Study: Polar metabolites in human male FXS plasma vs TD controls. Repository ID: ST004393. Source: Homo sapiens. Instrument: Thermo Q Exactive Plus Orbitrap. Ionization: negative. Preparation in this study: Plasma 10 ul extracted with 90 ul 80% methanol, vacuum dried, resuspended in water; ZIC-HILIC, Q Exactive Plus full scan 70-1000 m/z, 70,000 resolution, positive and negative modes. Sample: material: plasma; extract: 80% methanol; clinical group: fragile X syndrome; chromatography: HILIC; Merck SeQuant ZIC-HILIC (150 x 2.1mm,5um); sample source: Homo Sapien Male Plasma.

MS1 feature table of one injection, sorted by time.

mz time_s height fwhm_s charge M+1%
149.054 12 6.9e4 17 - -
131.035 14 9.0e5 12 1 8
172.051 14 7.1e4 6 - -
189.041 14 6.9e4 12 - -
152.038 15 1.3e5 16 - -
115.029 15 7.7e4 20 - -
131.035 19 9.1e5 6 - -
106.048 19 7.5e4 20 - -
158.054 19 6.8e4 7 - -
172.051 22 8.7e4 9 - -
106.036 24 8.2e4 13 - -
187.098 24 7.4e4 49 - -
137.046 24 6.6e4 6 - -
105.018 25 6.7e4 43 - -
137.071 31 7.6e4 77 - -
149.994 34 8.6e4 27 - -
94.982 34 7.1e4 22 - -
217.073 35 6.7e4 22 - -
157.086 38 7.0e4 101 - -
105.045 40 6.9e5 12 - -
172.070 40 6.9e4 16 - -
73.016 40 6.7e4 43 - -
123.030 41 7.3e4 33 - -
135.038 41 6.8e4 20 - -
114.935 50 6.7e4 17 - -
205.072 54 1.2e5 36 - -
180.077 54 8.6e4 20 - -
172.051 54 8.6e4 29 - -
172.070 54 8.4e4 13 - -
218.104 54 7.7e4 39 - -
119.043 54 7.4e4 23 - -
106.036 54 7.4e4 33 - -
197.083 54 7.1e4 22 - -
187.073 54 7.0e4 25 - -
100.998 56 8.4e4 6 - -
84.019 56 7.0e4 16 - -
154.983 60 9.0e4 45 - -
152.038 60 7.4e4 7 - -
115.029 61 8.6e4 7 - -
131.043 61 7.6e4 7 - -
187.098 61 7.3e4 23 - -
137.046 63 1.0e5 22 - -
174.961 66 6.9e4 62 - -
139.003 70 7.2e4 56 - -
123.055 72 8.6e5 35 - -
135.066 72 3.5e5 10 - -
76.003 72 2.7e5 26 - -
147.030 72 1.9e5 13 - -
98.035 72 1.8e5 10 - -
94.040 72 1.2e5 7 - -
92.032 72 1.1e5 20 - -
115.029 72 1.1e5 12 - -
115.014 72 1.1e5 6 - -
180.077 72 1.0e5 10 - -
190.061 72 1.0e5 19 - -
149.054 72 1.0e5 12 - -
172.051 72 9.7e4 19 - -
215.093 72 9.3e4 12 - -
154.061 72 8.3e4 36 - -
178.072 72 8.1e4 33 - -
217.084 72 7.8e4 9 - -
107.060 72 7.4e4 7 - -
227.068 72 7.0e4 4 - -
153.066 72 6.8e4 61 - -
141.029 76 8.1e4 10 - -
106.048 76 7.2e4 23 - -
149.082 76 7.0e4 9 - -
240.979 77 9.3e4 4 - -
137.023 77 8.6e4 84 - -
134.972 79 7.2e4 78 - -
197.093 82 6.7e4 16 - -
154.983 85 8.3e4 19 - -
105.018 85 7.9e4 42 - -
94.992 87 1.1e5 64 - -
94.976 87 7.5e4 19 - -
165.066 89 8.5e4 54 - -
140.071 90 7.1e4 36 - -
84.942 92 8.6e4 69 - -
97.003 93 1.1e5 17 - -
100.998 93 9.5e4 25 - -
123.066 93 7.9e4 13 - -
147.030 95 1.3e5 16 - -
123.901 95 8.6e4 26 - -
100.003 95 8.3e4 19 - -
178.073 95 7.9e4 12 - -
103.998 95 7.8e4 42 - -
123.030 95 7.6e4 9 - -
160.070 95 7.2e4 12 - -
174.961 95 7.2e4 30 - -
203.057 96 1.4e5 10 - -
188.093 96 1.2e5 12 - -
115.029 96 1.2e5 9 - -
205.073 96 1.1e5 22 - -
172.070 96 1.0e5 13 - -
104.024 96 9.8e4 17 - -
212.057 96 9.7e4 13 - -
218.068 96 9.6e4 17 - -
197.082 96 8.5e4 6 - -
172.051 96 8.5e4 10 - -
213.078 96 8.2e4 17 - -
189.041 96 8.1e4 9 - -
170.046 96 8.0e4 12 - -
215.093 96 7.9e4 14 - -
218.104 96 7.8e4 29 - -
187.073 96 7.7e4 10 - -
119.043 96 7.7e4 12 - -
217.073 96 7.4e4 14 - -
149.082 96 7.4e4 13 - -
92.032 96 7.0e4 16 - -
149.071 96 6.7e4 16 - -
125.071 96 6.7e4 7 - -
95.060 98 8.5e4 30 - -
154.061 98 7.7e4 14 - -
93.045 98 7.6e4 22 - -
94.040 98 7.4e4 16 - -
126.030 98 7.3e4 6 - -
162.041 101 7.3e4 67 - -
317.022 104 2.2e5 7 - -
318.020 104 7.3e4 5 - -
201.089 105 7.1e4 6 - -
148.039 105 6.8e4 93 - -
332.174 105 2.0e5 9 2 40
639.270 105 7.9e4 4 - -
513.166 105 7.9e4 6 - -
635.051 105 7.4e4 7 - -
509.331 105 6.6e4 6 - -
280.241 106 3.5e5 3 - -
325.167 106 8.1e4 4 - -
584.300 107 2.8e5 7 - -
276.210 107 7.7e4 3 - -
279.735 108 7.0e5 7 - -
498.931 108 5.7e5 6 - -
277.719 108 5.2e5 10 - -
310.252 108 7.0e4 3 - -
398.937 108 7.3e5 6 - -
309.174 108 6.9e5 9 - -
561.489 108 4.6e5 13 - -
321.211 108 4.4e5 10 1 19
353.200 108 4.2e5 10 - -
534.303 108 3.5e5 10 1 31
539.100 108 3.3e5 10 1 22
421.227 108 2.5e5 9 - -
484.306 108 2.3e5 8 - -
337.205 108 2.2e5 7 - -
280.743 108 2.2e5 9 - -
285.717 108 2.0e5 9 - -
263.202 108 1.9e5 7 - -
417.211 108 1.8e5 9 - -
661.440 108 1.6e5 5 - -
397.226 108 1.6e5 10 - -
307.195 108 1.3e5 6 - -
530.030 108 1.1e5 4 - -
462.964 108 1.1e5 4 - -
368.977 108 1.0e5 6 - -
367.231 108 9.7e4 7 - -
274.724 109 5.1e5 10 - -
275.231 109 4.9e5 9 2 56
120.065 109 4.6e5 220 - -
353.343 109 3.3e5 7 - -
353.215 109 2.2e5 9 - -
290.254 109 1.7e5 4 - -
282.722 109 1.7e5 7 - -
435.385 109 1.2e5 3 - -
312.291 109 9.3e4 6 - -
264.210 109 6.1e5 9 2 49
289.247 109 6.1e5 10 2 48
355.285 109 5.1e5 11 - -
294.220 109 4.7e5 7 2 50
531.442 109 4.2e5 16 - -
502.399 109 3.0e5 16 - -
381.374 109 3.0e5 10 1 27
252.210 109 2.6e5 7 - -
365.343 109 2.4e5 5 - -
279.164 109 2.2e5 10 - -
552.472 109 2.2e5 13 - -
395.389 109 2.2e5 7 - -
266.225 109 2.1e5 7 - -
533.458 109 2.0e5 10 - -
393.374 109 1.8e5 9 - -
433.369 109 1.4e5 10 - -
391.358 109 1.3e5 7 - -
479.284 109 1.2e5 9 - -
381.232 109 1.2e5 7 - -
581.514 109 1.2e5 7 - -
425.258 109 1.1e5 6 - -
247.199 111 9.1e5 9 2 36
283.730 111 5.0e5 8 - -
331.264 111 4.6e5 7 - -
285.215 111 4.1e5 7 - -
309.153 111 1.8e5 7 - -
323.169 111 1.8e5 9 - -
440.383 111 1.3e5 3 - -
623.525 111 9.3e4 7 - -
415.359 111 9.0e4 4 - -
251.202 111 8.6e5 10 2 31
547.438 111 6.2e5 10 1 52
411.385 111 3.9e5 9 1 37
395.190 111 3.3e5 8 - -
257.202 111 3.3e5 7 - -
304.735 111 3.1e5 7 - -
238.194 111 2.8e5 10 - -
270.215 111 2.5e5 11 - -
409.369 111 2.3e5 10 - -
367.358 111 2.2e5 11 - -
423.384 111 2.0e5 10 - -
590.452 111 1.8e5 14 - -
555.463 111 1.7e5 11 - -
527.411 111 1.7e5 7 - -
307.158 111 1.6e5 9 - -
327.233 112 6.6e5 7 - -
249.186 112 6.6e5 4 - -
327.180 112 6.1e5 7 1 21
223.672 112 5.7e5 8 - -
311.296 112 4.4e5 8 1 23
441.395 112 4.4e5 11 1 35
261.215 112 4.1e5 8 - -
477.395 112 3.9e5 11 1 37
265.218 112 3.8e5 11 2 51
871.591 112 3.3e5 16 - -
397.369 112 3.3e5 9 - -
221.656 112 2.5e5 4 - -
235.170 112 2.4e5 11 - -
276.202 112 2.2e5 6 - -
212.679 112 1.9e5 7 - -
421.369 112 1.8e5 7 - -
429.374 112 1.6e5 12 - -
311.259 112 1.6e5 9 - -
356.289 112 1.6e5 10 - -
427.216 112 1.3e5 6 - -
309.280 112 8.0e5 8 1 24
503.412 112 7.3e5 9 1 39
305.249 112 7.3e5 7 1 24
307.264 112 7.0e5 10 1 28
579.500 112 6.9e5 11 1 36
329.249 112 6.8e5 7 1 23
273.215 112 6.5e5 10 2 49
237.186 112 6.4e5 5 2 31
529.426 112 6.4e5 13 1 34
523.438 112 5.9e5 7 1 36
282.220 112 5.8e5 10 - -
475.380 112 5.6e5 11 1 39
545.422 112 5.5e5 11 1 26
390.051 112 5.4e5 10 - -
551.469 112 5.1e5 12 - -
437.364 112 4.6e5 8 - -
272.207 112 4.3e5 8 2 48
299.259 112 4.2e5 13 - -
571.437 112 4.2e5 14 1 54
451.380 112 4.1e5 13 1 33
433.333 112 4.1e5 10 - -
248.902 112 3.9e5 6 - -
439.379 112 3.7e5 13 - -
295.264 112 3.6e5 8 - -
569.478 112 3.0e5 10 - -
461.364 112 3.0e5 14 1 43
563.432 112 2.7e5 13 1 49
611.489 112 2.7e5 16 1 48
515.411 112 2.6e5 9 - -
511.071 112 2.5e5 7 - -
487.343 112 2.4e5 13 - -
327.290 112 2.2e5 8 - -
505.427 112 2.1e5 13 - -
562.493 112 2.1e5 10 - -
275.169 112 1.9e5 10 - -
301.217 112 1.9e5 8 - -
399.221 112 1.8e5 11 - -
532.446 112 1.8e5 7 - -
234.173 112 1.3e5 7 - -
271.228 113 8.8e5 11 - -
443.317 113 5.9e5 10 - -
868.572 113 5.3e5 14 - -
515.374 113 5.3e5 11 1 37
609.474 113 4.8e5 8 - -
313.238 113 4.4e5 12 - -
533.385 113 4.3e5 11 - -
499.380 113 3.6e5 12 - -
423.349 113 3.6e5 11 - -
257.183 113 3.5e5 8 2 51
171.102 113 3.4e5 26 - -
225.167 113 3.2e5 11 - -
447.134 113 2.7e5 10 - -
217.170 113 2.6e5 8 - -
284.236 113 2.1e5 9 - -
70.312 113 2.0e5 8 - -
256.229 113 1.6e5 7 - -
351.326 113 1.1e5 6 - -
563.468 113 1.1e5 7 - -
509.385 114 8.4e5 10 - -
565.448 114 7.7e5 10 1 38
244.175 114 6.8e5 10 2 40
589.448 114 6.8e5 7 - -
241.181 114 6.6e5 11 - -
419.317 114 6.4e5 12 1 28
269.131 114 4.1e5 10 - -
371.280 114 3.3e5 10 - -
440.346 114 3.1e5 12 - -
315.254 114 3.1e5 8 - -
695.466 114 3.1e5 17 1 54
471.348 114 2.7e5 14 - -
392.049 114 2.6e5 7 - -
485.385 114 2.5e5 14 - -
261.717 114 2.3e5 6 - -
607.458 114 2.1e5 20 - -
531.369 114 2.0e5 10 - -
409.332 114 1.7e5 11 - -
621.510 114 1.6e5 8 - -
280.622 114 1.4e5 6 - -
497.385 114 1.4e5 10 - -
455.375 114 1.3e5 8 - -
477.359 114 1.2e5 11 - -
411.185 114 1.1e5 8 - -
511.401 115 8.9e5 11 1 39
464.346 115 7.5e5 13 - -
421.333 115 6.6e5 11 1 27
212.178 115 5.3e5 11 - -
431.317 115 4.9e5 18 - -
866.556 115 4.4e5 14 1 57
219.167 115 4.4e5 13 - -
435.348 115 4.2e5 13 1 38
210.162 115 4.1e5 13 - -
254.189 115 3.9e5 12 - -
453.359 115 3.9e5 13 - -
417.301 115 3.4e5 11 - -
404.067 115 2.8e5 10 - -
816.541 115 2.6e5 13 - -
535.401 115 8.9e5 12 1 45
437.328 115 8.3e5 13 1 37
671.467 115 7.2e5 17 1 47
239.201 115 5.7e5 10 - -
268.236 115 2.7e5 6 - -
425.327 115 2.4e5 12 - -
497.168 115 2.0e5 8 - -
610.477 115 1.9e5 14 - -
240.675 115 1.8e5 9 - -
459.348 115 1.6e5 16 - -
255.589 115 1.2e5 6 - -
131.034 116 7.7e5 10 - -
267.197 116 7.2e5 12 2 43
213.186 116 5.7e5 10 - -
870.588 116 5.4e5 18 - -
583.256 116 5.2e5 12 1 35
221.154 116 5.1e5 14 - -
492.378 116 5.0e5 12 - -
451.343 116 4.2e5 15 1 41
241.682 116 2.8e5 5 - -
409.296 116 2.4e5 13 - -
444.321 116 2.3e5 11 - -
196.146 116 2.2e5 6 - -
237.149 116 2.2e5 7 - -
469.354 116 1.9e5 14 - -
411.312 116 1.8e5 14 - -
407.317 116 1.7e5 16 - -
226.175 116 1.7e5 11 - -
338.234 116 1.6e5 4 - -
241.072 117 6.3e5 9 - -
266.189 117 3.4e5 12 - -
293.212 117 3.4e5 12 - -
249.078 117 3.0e5 10 - -
551.396 117 2.4e5 14 - -
510.388 117 2.3e5 12 - -
281.213 117 2.1e5 16 - -
264.891 117 1.9e5 7 - -
272.231 117 1.7e5 10 - -
223.028 117 1.6e5 17 - -
418.305 117 1.4e5 7 - -
534.389 117 1.3e5 11 - -
220.941 118 6.0e5 7 - -
507.369 118 5.0e5 14 - -
222.938 118 4.5e5 7 - -
697.482 118 4.3e5 17 1 63
230.160 118 3.8e5 12 2 44
231.669 118 3.7e5 11 - -
209.154 118 3.2e5 16 - -
393.302 118 2.9e5 11 - -
449.328 118 2.4e5 16 - -
239.075 118 2.3e5 7 - -
252.173 118 2.0e5 11 - -
756.555 118 1.8e5 7 - -
275.195 118 1.7e5 13 - -
255.698 118 1.7e5 11 - -
90.952 118 1.6e5 8 - -
239.085 118 1.6e5 10 - -
439.343 118 8.9e5 13 - -
461.328 118 7.4e5 13 1 37
479.338 118 5.8e5 16 1 34
435.312 118 4.8e5 14 - -
490.362 118 3.5e5 12 - -
553.411 118 2.4e5 14 - -
366.273 118 2.4e5 10 - -
457.354 118 2.3e5 14 - -
352.086 118 2.2e5 7 - -
411.348 118 2.1e5 16 - -
367.286 118 1.8e5 16 - -
465.323 118 1.7e5 13 - -
310.838 118 1.7e5 9 - -
266.889 118 1.7e5 8 - -
459.312 118 1.2e5 11 - -
525.380 118 1.1e5 14 - -
285.207 118 7.9e4 9 - -
195.138 119 6.9e5 13 - -
